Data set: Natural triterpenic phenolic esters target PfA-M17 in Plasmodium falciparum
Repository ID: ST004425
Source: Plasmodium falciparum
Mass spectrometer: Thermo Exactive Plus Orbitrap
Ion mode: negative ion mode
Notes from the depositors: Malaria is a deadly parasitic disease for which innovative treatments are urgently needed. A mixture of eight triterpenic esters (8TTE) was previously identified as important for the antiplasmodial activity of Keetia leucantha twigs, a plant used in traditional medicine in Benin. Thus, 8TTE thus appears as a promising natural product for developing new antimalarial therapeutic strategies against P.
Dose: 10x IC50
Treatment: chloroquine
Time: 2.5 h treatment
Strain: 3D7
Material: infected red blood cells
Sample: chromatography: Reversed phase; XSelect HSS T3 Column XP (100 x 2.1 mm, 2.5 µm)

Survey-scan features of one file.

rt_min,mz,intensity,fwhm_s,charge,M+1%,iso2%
19.11,455.311,1.1e6,6,1,27,-
19.11,264.136,1.1e6,6,-,-,-
19.11,541.348,1.0e6,6,1,30,-
19.11,418.205,7.0e5,18,-,-,-
19.11,607.504,5.7e5,3,-,-,-
19.12,383.254,4.7e6,10,1,23,-
19.12,436.305,1.2e6,5,1,28,-
19.12,275.186,9.9e5,8,-,-,-
19.12,521.358,9.0e5,7,1,24,-
19.12,269.175,8.3e5,7,-,-,-
19.12,457.327,8.3e5,5,-,-,-
19.13,412.269,3.1e6,6,1,23,-
19.13,385.306,3.0e6,5,1,22,-
19.13,339.228,2.8e6,6,1,20,-
19.13,330.183,1.9e6,5,1,18,38
19.13,399.249,1.5e6,7,1,24,-
19.13,382.259,1.4e6,4,-,-,-
19.13,537.389,1.2e6,7,1,26,-
19.13,262.180,5.8e5,7,-,-,-
19.14,266.212,5.2e6,5,1,17,-
19.14,334.178,9.6e5,7,-,-,-
19.14,302.188,9.0e5,4,-,-,-
19.14,358.259,8.1e5,7,-,-,-
19.14,408.311,6.5e5,4,-,-,-
19.15,281.175,4.9e6,6,1,16,-
19.15,374.243,2.2e6,5,-,-,-
19.15,509.394,6.9e5,6,-,-,-
19.16,535.374,5.9e5,7,-,-,-
19.16,394.222,5.8e5,7,-,-,-
19.17,288.217,2.9e6,5,1,18,-
19.17,571.395,1.7e6,4,1,30,-
19.17,407.254,1.7e6,5,1,23,-
19.17,629.400,1.5e6,6,1,33,-
19.17,352.248,1.3e6,12,-,-,-
19.17,345.238,1.3e6,20,-,-,-
19.17,523.374,1.2e6,14,1,36,-
19.17,513.353,7.5e5,6,-,-,-
19.17,551.405,7.2e5,4,-,-,-
19.17,351.204,6.8e5,11,-,-,-
19.17,296.150,6.4e5,4,-,-,-
19.17,324.194,6.2e5,5,-,-,-
19.17,335.210,4.1e6,9,1,15,32
19.17,601.405,2.8e6,3,1,29,-
19.17,375.249,2.8e6,8,1,20,-
19.17,380.243,2.4e6,6,1,22,-
19.17,559.395,2.4e6,4,1,29,-
19.17,584.426,2.2e6,4,1,33,-
19.17,542.416,1.5e6,4,1,35,-
19.17,554.415,1.4e6,4,1,30,-
19.17,543.364,1.4e6,10,1,30,-
19.17,279.207,1.1e6,6,-,-,-
19.17,458.311,1.1e6,6,1,30,-
19.17,265.144,7.8e5,4,-,-,-
19.17,346.203,6.4e5,4,-,-,-
19.17,386.290,6.2e5,6,-,-,-
19.17,404.264,6.2e5,5,-,-,-
19.18,355.223,2.7e6,12,1,23,-
19.18,612.421,1.9e6,8,1,35,-
19.18,314.233,1.8e6,17,-,-,-
19.18,370.222,1.7e6,12,1,19,-
19.18,526.384,1.1e6,7,1,32,-
19.18,608.389,1.1e6,9,1,35,-
19.18,580.395,9.0e5,4,-,-,-
19.18,540.400,8.3e5,5,-,-,-
19.18,538.384,8.1e5,10,1,32,-
19.18,550.384,7.6e5,6,-,-,-
19.18,582.410,7.2e5,21,-,-,-
19.18,303.228,6.7e5,4,-,-,-
19.18,522.353,6.7e5,10,-,-,-
19.18,343.223,6.4e5,42,-,-,-
19.18,333.176,6.3e5,9,-,-,-
19.19,313.212,2.3e6,8,1,17,-
19.19,351.264,2.2e6,5,1,25,-
19.19,373.233,2.1e6,6,1,19,-
19.19,387.241,2.0e6,6,1,23,32
19.19,331.178,1.8e6,9,-,-,-
19.19,380.207,1.4e6,6,1,19,-
19.19,327.180,9.7e5,8,-,-,-
19.19,280.227,7.7e5,4,-,-,-
19.19,664.452,7.4e5,7,-,-,-
19.20,318.227,3.2e6,5,1,18,-
19.20,613.405,3.1e6,5,1,31,-
19.20,252.196,9.9e5,11,-,-,-
19.20,424.342,6.3e5,7,-,-,-
19.21,577.384,1.4e6,6,1,32,-
19.21,258.206,5.7e5,7,-,-,-
19.22,592.395,2.8e6,4,1,38,-
19.22,315.192,2.0e6,4,1,17,-
19.22,648.457,1.9e6,4,1,41,-
19.22,381.238,6.3e5,71,-,-,-
19.23,596.426,4.0e6,6,1,36,-
19.23,606.410,2.5e6,4,1,29,-
19.23,402.210,2.0e6,5,-,-,-
19.23,609.373,1.9e6,4,1,38,-
19.23,594.410,1.8e6,5,1,31,-
19.23,366.227,1.5e6,9,1,20,-
19.23,610.405,1.4e6,6,1,31,-
19.23,287.205,1.3e6,15,-,-,-
19.23,401.213,1.1e6,4,-,-,-
19.23,583.395,1.0e6,6,1,32,-
19.23,611.389,9.6e5,4,-,-,-
19.23,523.337,9.2e5,4,-,-,-
19.23,343.248,7.7e5,2,-,-,-
19.23,555.400,7.5e5,7,-,-,-
19.23,387.249,6.3e5,8,-,-,-
19.23,451.316,6.2e5,6,-,-,-
19.23,255.171,5.7e5,5,-,-,-
19.24,309.218,3.9e6,7,1,19,-
19.24,358.203,3.7e6,4,1,20,-
19.24,278.175,2.7e6,6,1,19,-
19.24,580.431,2.6e6,4,1,34,-
19.24,610.441,1.7e6,4,1,34,-
19.24,313.165,1.5e6,5,-,-,-
19.24,608.426,1.1e6,4,1,30,-
19.24,609.482,1.1e6,4,-,-,-
19.24,552.400,8.9e5,8,-,-,-
19.24,357.206,7.0e5,4,-,-,-
19.24,439.353,6.9e5,13,-,-,-
19.24,332.162,6.4e5,5,-,-,-
19.24,427.352,5.7e5,7,-,-,-
19.25,313.249,1.7e6,6,1,20,-
19.25,607.395,1.5e6,4,1,33,-
19.25,293.175,1.5e6,4,-,-,-
19.25,251.176,1.2e6,7,-,-,-
19.25,622.514,1.1e6,4,1,44,-
19.25,344.257,1.0e6,5,-,-,-
19.25,345.194,9.1e5,4,-,-,-
19.25,624.421,9.0e5,4,-,-,-
19.25,666.468,8.9e5,6,-,-,-
19.25,626.436,7.2e5,5,-,-,-
19.25,612.530,6.8e5,4,-,-,-
19.25,510.389,6.6e5,6,-,-,-
19.25,331.238,6.4e5,5,-,-,-
19.25,650.435,6.3e5,4,-,-,-
19.25,663.469,6.3e5,4,-,-,-
19.26,283.238,5.5e6,5,1,17,-
19.26,297.217,5.5e6,9,1,17,-
19.26,357.238,5.4e6,10,1,21,-
19.26,645.457,5.0e6,3,1,42,-
19.26,596.535,4.4e6,4,1,38,7
19.26,425.337,3.0e6,5,1,30,-
19.26,371.290,3.0e6,6,1,21,-
19.26,349.225,2.7e6,4,1,13,32
19.26,373.310,2.1e6,4,1,19,70
19.26,423.322,1.8e6,12,1,28,-
19.26,565.384,1.7e6,8,1,26,-
19.26,347.209,9.8e5,4,-,-,-
19.26,317.199,8.8e5,3,-,-,-
19.26,346.177,7.9e5,4,-,-,-
19.26,661.562,7.9e5,3,1,48,-
19.26,368.206,7.3e5,6,-,-,-
19.26,625.587,6.9e5,4,-,-,-
19.26,620.425,6.5e5,6,-,-,-
19.26,568.504,6.0e5,5,-,-,-
19.26,306.165,5.7e5,3,-,-,-
19.27,384.241,3.5e6,4,1,21,32
19.27,304.167,1.8e6,4,-,-,-
19.27,594.447,1.7e6,4,1,32,-
19.27,581.488,1.1e6,4,1,37,-
19.27,405.251,1.1e6,4,-,-,-
19.27,697.536,9.8e5,4,1,49,-
19.27,702.515,9.4e5,4,1,49,-
19.27,401.264,9.2e5,10,-,-,-
19.27,333.194,8.8e5,9,-,-,-
19.27,659.473,8.2e5,4,-,-,-
19.27,540.436,7.7e5,3,-,-,-
19.27,308.186,7.1e5,37,-,-,-
19.27,623.498,6.3e5,5,-,-,-
19.28,428.311,2.6e6,6,1,24,-
19.28,661.452,1.7e6,5,1,41,-
19.28,372.218,1.7e6,5,-,-,-
19.28,329.196,1.4e6,6,-,-,-
19.28,575.416,8.7e5,5,-,-,-
19.28,605.463,7.5e5,3,-,-,-
19.28,318.208,7.0e5,4,-,-,-
19.28,410.290,7.0e5,6,-,-,-
19.29,429.295,3.1e6,10,1,25,-
19.29,356.243,2.4e6,17,1,17,-
19.29,351.228,9.3e5,13,-,-,-
19.30,373.269,4.9e6,17,1,23,-
19.30,636.457,4.9e6,3,1,32,-
19.30,358.222,2.7e6,23,-,-,-
19.30,631.478,1.5e6,3,1,39,-
19.30,609.410,1.3e6,6,-,-,-
19.30,269.175,1.2e6,7,-,-,-
19.30,603.436,1.2e6,4,1,36,-
19.30,549.389,1.0e6,6,-,-,-
19.30,569.415,7.9e5,7,-,-,-
19.30,495.342,7.1e5,10,-,-,-
19.30,551.441,7.0e5,4,-,-,-
19.31,424.306,5.3e6,5,1,28,-
19.31,625.514,3.0e6,4,1,36,-
19.31,567.400,1.8e6,10,1,30,-
19.31,567.436,1.3e6,6,1,31,-
19.31,372.238,1.3e6,7,1,28,-
19.31,440.300,6.4e5,6,-,-,-
19.31,497.394,5.9e5,6,-,-,-
19.31,565.420,5.8e6,4,1,32,-
19.31,567.472,1.7e6,6,1,33,-
19.31,581.415,1.6e6,7,1,34,-
